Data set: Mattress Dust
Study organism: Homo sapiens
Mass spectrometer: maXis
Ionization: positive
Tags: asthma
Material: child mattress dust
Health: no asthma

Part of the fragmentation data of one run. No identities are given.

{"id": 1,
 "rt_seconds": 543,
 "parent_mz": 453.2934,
 "ions": [[133.0846, 27], [144.0787, 43], [177.1139, 44], [217.0991, 30], [333.1835, 40], [334.1822, 26], [377.2085, 45], [437.2360, 31], [450.7817, 40], [453.2919, 999]]}

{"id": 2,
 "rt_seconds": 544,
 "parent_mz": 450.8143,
 "ions": [[133.0859, 934], [144.0777, 669], [177.1093, 762], [289.1584, 693], [333.1946, 876], [375.2024, 546], [377.2083, 586], [428.2654, 999], [437.2413, 792]]}

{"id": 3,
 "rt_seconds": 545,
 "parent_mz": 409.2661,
 "ions": [[406.7651, 358], [407.2672, 662], [409.2656, 999]]}

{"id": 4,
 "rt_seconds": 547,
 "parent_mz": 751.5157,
 "ions": [[751.5164, 999]]}

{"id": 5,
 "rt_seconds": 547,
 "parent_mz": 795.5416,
 "ions": [[795.5389, 999]]}

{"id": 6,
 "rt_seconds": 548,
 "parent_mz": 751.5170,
 "ions": [[751.5170, 999]]}

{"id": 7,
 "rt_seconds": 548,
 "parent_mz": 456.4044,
 "ions": [[311.2937, 45], [337.3101, 999], [338.3127, 231], [456.4038, 127]]}

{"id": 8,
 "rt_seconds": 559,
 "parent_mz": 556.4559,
 "ions": [[109.1009, 44], [199.1331, 764], [200.1351, 101], [215.1289, 27], [255.2348, 30], [283.1790, 27], [283.2624, 999], [284.2645, 270], [439.3367, 60], [473.3241, 37], [479.3315, 25], [556.4556, 273]]}

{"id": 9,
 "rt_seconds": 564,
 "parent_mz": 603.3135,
 "ions": [[483.3621, 79], [484.3676, 24], [523.3581, 26], [603.3128, 999]]}

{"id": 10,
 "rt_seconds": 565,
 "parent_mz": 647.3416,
 "ions": [[527.3898, 80], [528.3879, 31], [647.3420, 999]]}

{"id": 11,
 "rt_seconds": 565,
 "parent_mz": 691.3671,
 "ions": [[571.4205, 74], [691.3696, 999]]}

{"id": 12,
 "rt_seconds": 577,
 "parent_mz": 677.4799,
 "ions": [[643.9056, 33], [677.4802, 999]]}

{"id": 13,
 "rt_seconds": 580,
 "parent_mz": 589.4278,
 "ions": [[589.4264, 999]]}

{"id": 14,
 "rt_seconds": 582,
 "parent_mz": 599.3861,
 "ions": [[133.0853, 70], [144.0762, 67], [201.1128, 52], [213.1450, 83], [215.1242, 92], [309.2727, 52], [597.4901, 56], [599.3852, 999]]}

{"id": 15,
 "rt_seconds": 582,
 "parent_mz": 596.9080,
 "ions": [[133.0855, 967], [144.0806, 999], [166.0910, 546], [177.1132, 667], [213.1474, 724], [283.2664, 518]]}

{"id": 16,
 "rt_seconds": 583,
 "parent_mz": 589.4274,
 "ions": [[589.4265, 999]]}

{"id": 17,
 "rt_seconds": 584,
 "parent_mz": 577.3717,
 "ions": [[133.0866, 58], [144.0751, 46], [166.0903, 44], [574.8729, 38], [577.3729, 999]]}

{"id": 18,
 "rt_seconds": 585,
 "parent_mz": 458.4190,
 "ions": [[339.3251, 999], [340.3280, 277], [341.3327, 45], [458.4191, 138]]}

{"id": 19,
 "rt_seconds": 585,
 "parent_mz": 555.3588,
 "ions": [[133.0852, 37], [144.0766, 92], [177.1142, 40], [188.1049, 38], [377.2178, 65], [555.3594, 999]]}

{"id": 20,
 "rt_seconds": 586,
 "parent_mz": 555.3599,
 "ions": [[133.0852, 76], [166.0856, 34], [289.1642, 29], [377.2176, 33], [555.3609, 999]]}

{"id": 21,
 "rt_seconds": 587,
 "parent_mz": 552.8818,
 "ions": [[133.0851, 644], [166.0884, 669], [177.1105, 999], [333.1932, 654]]}

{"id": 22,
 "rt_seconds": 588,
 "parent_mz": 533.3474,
 "ions": [[133.0870, 43], [144.0759, 41], [166.0886, 41], [177.1093, 49], [221.1397, 24], [333.1859, 42], [377.2188, 38], [399.2710, 24], [531.3855, 25], [533.3461, 999]]}

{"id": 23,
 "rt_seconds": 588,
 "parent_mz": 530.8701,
 "ions": [[133.0879, 979], [144.0765, 710], [177.1138, 999], [188.1037, 549], [333.1842, 714], [394.3254, 495], [413.2845, 479], [457.3088, 565], [463.2487, 479]]}

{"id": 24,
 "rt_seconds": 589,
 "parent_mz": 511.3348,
 "ions": [[133.0874, 53], [144.0782, 44], [177.1134, 47], [333.1903, 49], [377.2105, 50], [397.2716, 75], [481.2550, 44], [511.3329, 999]]}

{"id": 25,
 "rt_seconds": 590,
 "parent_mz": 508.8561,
 "ions": [[133.0860, 637], [144.0768, 643], [146.0970, 445], [166.0931, 479], [177.1121, 564], [333.1855, 999], [339.0995, 441], [377.2138, 472], [419.2152, 438], [427.3306, 424], [481.2690, 510]]}

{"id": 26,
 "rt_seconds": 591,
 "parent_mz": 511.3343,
 "ions": [[133.0854, 84], [144.0759, 55], [166.0919, 55], [397.2699, 110], [398.2773, 50], [455.3123, 55], [511.3344, 999]]}

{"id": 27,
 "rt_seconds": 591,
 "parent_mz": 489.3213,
 "ions": [[133.0862, 69], [177.1119, 35], [333.1907, 34], [377.2077, 38], [437.2335, 34], [481.2601, 46], [486.8156, 33], [489.3205, 999]]}

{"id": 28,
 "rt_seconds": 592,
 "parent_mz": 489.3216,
 "ions": [[133.0887, 37], [144.0741, 36], [289.1596, 34], [333.1905, 51], [377.2233, 39], [481.2594, 50], [486.8071, 46], [489.3204, 999]]}

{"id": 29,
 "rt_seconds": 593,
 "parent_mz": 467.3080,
 "ions": [[133.0854, 60], [377.2148, 47], [467.3091, 999]]}

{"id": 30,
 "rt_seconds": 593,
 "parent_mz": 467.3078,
 "ions": [[133.0872, 112], [464.2921, 100], [464.8073, 60], [467.3065, 999]]}
